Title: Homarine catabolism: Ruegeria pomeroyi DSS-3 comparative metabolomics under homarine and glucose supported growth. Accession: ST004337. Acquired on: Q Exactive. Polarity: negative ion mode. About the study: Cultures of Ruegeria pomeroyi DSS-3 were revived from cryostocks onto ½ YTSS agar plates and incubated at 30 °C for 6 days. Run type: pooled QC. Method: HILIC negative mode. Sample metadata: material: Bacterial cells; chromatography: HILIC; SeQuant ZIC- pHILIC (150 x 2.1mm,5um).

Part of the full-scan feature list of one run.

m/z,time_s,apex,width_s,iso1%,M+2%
61.0097,1111,3.7e4,7,-,-
143.0703,1111,3.6e4,34,-,-
185.0458,1111,3.4e4,12,-,-
123.9008,1111,3.8e4,48,-,-
61.0039,1111,3.8e4,16,-,-
117.0180,1112,1.1e5,44,-,-
213.0889,1112,5.5e4,7,-,-
199.1698,1112,4.8e4,15,-,-
272.9239,1114,4.0e4,35,-,-
122.0712,1114,3.5e4,20,-,-
156.9388,1115,4.0e4,20,-,-
165.0185,1115,3.5e4,25,-,-
138.0662,1117,1.9e5,39,-,-
69.0081,1117,1.7e5,4,-,-
184.0621,1117,9.7e4,7,-,-
228.0886,1117,9.4e4,14,-,-
132.0192,1117,6.6e4,10,-,-
243.0997,1117,6.5e4,9,-,-
141.0295,1117,6.1e4,44,-,-
94.0398,1117,5.5e4,41,-,-
255.0998,1117,5.1e4,35,-,-
217.0726,1117,5.0e4,12,-,-
115.0500,1117,4.7e4,31,-,-
141.0659,1117,4.3e4,27,-,-
227.0470,1117,4.3e4,14,-,-
229.0841,1117,4.2e4,22,-,-
135.0382,1117,3.8e4,9,-,-
96.0190,1117,3.7e4,8,-,-
123.0300,1117,3.5e4,20,-,-
121.0589,1117,3.3e4,12,-,-
128.0090,1118,3.7e4,12,-,-
200.0572,1120,5.5e4,17,-,-
176.0821,1120,5.1e4,34,-,-
239.1048,1120,4.6e4,15,-,-
199.0618,1120,4.1e4,27,-,-
176.0569,1120,4.1e4,14,-,-
155.0451,1120,4.0e4,13,-,-
61.0085,1120,3.8e4,21,-,-
143.0352,1120,3.8e4,15,-,-
117.0909,1120,3.3e4,21,-,-
214.0814,1125,7.8e4,11,-,-
213.0884,1125,5.2e4,8,-,-
158.0714,1125,4.4e4,23,-,-
95.0601,1125,3.9e4,11,-,-
188.0934,1125,3.7e4,12,-,-
68.9944,1126,4.7e4,18,-,-
165.0185,1126,3.5e4,26,-,-
258.9210,1128,5.8e4,97,-,-
105.0445,1129,3.7e5,102,-,-
138.0297,1129,9.5e4,6,-,-
147.0301,1129,5.9e4,4,-,-
142.0400,1129,5.1e4,6,-,-
204.0886,1129,4.8e4,4,-,-
200.0571,1129,4.7e4,4,-,-
137.0538,1129,4.2e4,17,-,-
149.0346,1129,3.7e4,14,-,-
116.9583,1130,3.3e4,7,-,-
168.0769,1131,4.0e4,23,-,-
61.0166,1132,8.8e4,7,-,-
61.0087,1133,6.4e4,17,-,-
214.0802,1135,9.7e4,42,-,-
73.0156,1135,4.2e4,13,-,-
146.0237,1135,4.1e4,16,-,-
227.0453,1135,3.8e4,18,-,-
230.0678,1137,3.7e4,14,-,-
237.0891,1137,3.7e4,22,-,-
150.9584,1137,3.3e4,25,-,-
135.0300,1138,6.6e4,8,-,-
100.9448,1138,3.5e4,21,-,-
240.0888,1138,3.4e4,19,-,-
147.0553,1139,3.3e4,14,-,-
61.0165,1140,7.1e4,8,-,-
96.9588,1141,3.5e5,168,-,-
72.9918,1141,6.3e4,9,-,-
136.9389,1141,3.4e4,22,-,-
176.0457,1142,5.1e4,16,-,-
246.0993,1142,4.0e4,8,-,-
218.1041,1142,4.0e4,14,-,-
213.0882,1142,4.0e4,19,-,-
190.0614,1142,3.9e4,10,-,-
217.0725,1142,3.8e4,8,-,-
207.0880,1142,3.7e4,15,-,-
176.0569,1142,3.5e4,13,-,-
148.0618,1142,3.3e4,8,-,-
88.0027,1144,1.7e5,63,-,-
115.0037,1144,4.7e4,38,-,-
71.0125,1145,4.0e4,14,-,-
101.0343,1146,5.0e4,17,-,-
61.0269,1146,4.3e4,9,-,-
66.0085,1147,3.3e5,4,-,-
76.0027,1147,8.6e4,14,-,-
153.0295,1147,4.2e4,16,-,-
135.0382,1147,3.7e4,42,-,-
128.0090,1147,3.3e4,9,-,-
61.0085,1148,4.7e4,9,-,-
122.9664,1148,3.7e4,17,-,-
222.9144,1149,3.8e4,30,-,-
235.1210,1149,3.3e4,10,-,-
214.0808,1151,1.0e5,36,-,-
210.0780,1152,7.6e4,10,-,-
146.0542,1152,7.0e4,17,-,-
200.0935,1152,6.6e4,54,-,-
199.0618,1152,6.4e4,22,-,-
142.0399,1152,6.2e4,23,-,-
158.0350,1152,5.8e4,13,-,-
180.0770,1152,5.4e4,110,-,-
218.0679,1152,5.4e4,7,-,-
61.0035,1152,5.2e4,20,-,-
105.9347,1152,4.9e4,37,-,-
196.0622,1152,4.8e4,68,-,-
115.0289,1152,4.0e4,67,-,-
185.0461,1152,3.8e4,18,-,-
172.0507,1152,3.8e4,47,-,-
61.0167,1153,5.2e4,14,-,-
227.0406,1154,4.1e4,26,-,-
164.0568,1154,3.4e4,7,-,-
115.0056,1154,3.4e4,15,-,-
230.1044,1155,5.4e4,41,-,-
107.0369,1155,5.4e4,9,-,-
229.0839,1155,3.7e4,10,-,-
217.0726,1155,3.5e4,15,-,-
112.0028,1155,3.3e4,9,-,-
232.0836,1156,4.5e4,82,-,-
255.0999,1157,4.8e4,22,-,-
137.0345,1159,1.3e5,83,-,-
61.0257,1159,4.7e4,17,-,-
198.9540,1160,9.3e4,115,-,-
100.9843,1162,1.5e5,250,-,-
242.1042,1162,5.1e4,55,-,-
61.0165,1163,7.6e4,8,-,-
61.0264,1163,4.3e4,40,-,-
99.0551,1164,3.8e4,9,-,-
137.0709,1164,3.8e4,21,-,-
168.0769,1164,3.8e4,35,-,-
143.0702,1164,3.4e4,6,-,-
220.9357,1164,3.3e4,38,-,-
61.0086,1165,4.7e4,14,-,-
71.0125,1166,3.7e4,12,-,-
227.0365,1168,4.0e4,27,-,-
146.0237,1168,3.4e4,16,-,-
73.0156,1169,3.6e4,13,-,-
150.9584,1171,3.8e4,9,-,-
61.0086,1175,6.5e4,23,-,-
122.0712,1175,3.6e4,28,-,-
101.0595,1176,1.5e5,27,-,-
185.0823,1176,7.1e4,11,-,-
141.0659,1176,3.9e4,50,-,-
220.0835,1176,3.6e4,18,-,-
104.0241,1177,6.2e4,37,-,-
149.0346,1177,5.3e4,17,-,-
207.0881,1177,4.9e4,11,-,-
93.0445,1177,3.4e4,25,-,-
90.0085,1179,1.8e5,34,-,-
137.0345,1179,1.8e5,50,-,-
119.0239,1179,1.7e5,20,-,-
84.0190,1179,1.1e5,16,-,-
94.0034,1179,9.3e4,8,-,-
151.0614,1179,8.7e4,7,-,-
228.0886,1179,7.7e4,41,-,-
117.0446,1179,5.6e4,11,-,-
155.0451,1179,5.6e4,25,-,-
168.0405,1179,5.6e4,36,-,-
149.0539,1179,5.4e4,115,-,-
176.0569,1179,5.2e4,40,-,-
244.0839,1179,4.9e4,21,-,-
182.0562,1179,4.6e4,60,-,-
181.0722,1179,4.5e4,18,-,-
162.0299,1179,4.4e4,51,-,-
199.0731,1179,4.1e4,59,-,-
217.0726,1179,4.0e4,19,-,-
246.0995,1179,4.0e4,10,-,-
255.0997,1179,3.9e4,40,-,-
119.0351,1179,3.9e4,17,-,-
158.0542,1179,3.8e4,7,-,-
230.0679,1179,3.8e4,13,-,-
267.1002,1179,3.6e4,16,-,-
180.0406,1179,3.6e4,12,-,-
66.0085,1179,3.5e5,19,-,-
107.0238,1179,3.2e5,42,-,-
140.0455,1179,1.5e5,17,-,-
96.0078,1179,1.1e5,21,-,-
179.0566,1179,6.9e4,34,-,-
147.0301,1179,6.5e4,18,-,-
142.0400,1179,6.0e4,14,-,-
203.0568,1179,5.3e4,56,-,-
141.0294,1179,4.6e4,29,-,-
213.0886,1179,4.2e4,14,-,-
190.0614,1179,4.1e4,21,-,-
115.0500,1179,3.7e4,48,-,-
272.9240,1180,3.5e4,11,-,-
136.0141,1180,3.4e4,7,-,-
232.0836,1181,6.4e4,14,-,-
338.8948,1181,3.8e4,8,-,-
121.0589,1181,3.6e4,17,-,-
101.0231,1184,1.3e5,243,-,-
147.0553,1184,4.0e4,25,-,-
61.0089,1185,4.4e4,12,-,-
61.0268,1185,3.3e4,6,-,-
169.0510,1186,4.6e4,33,-,-
214.0807,1187,8.5e4,27,-,-
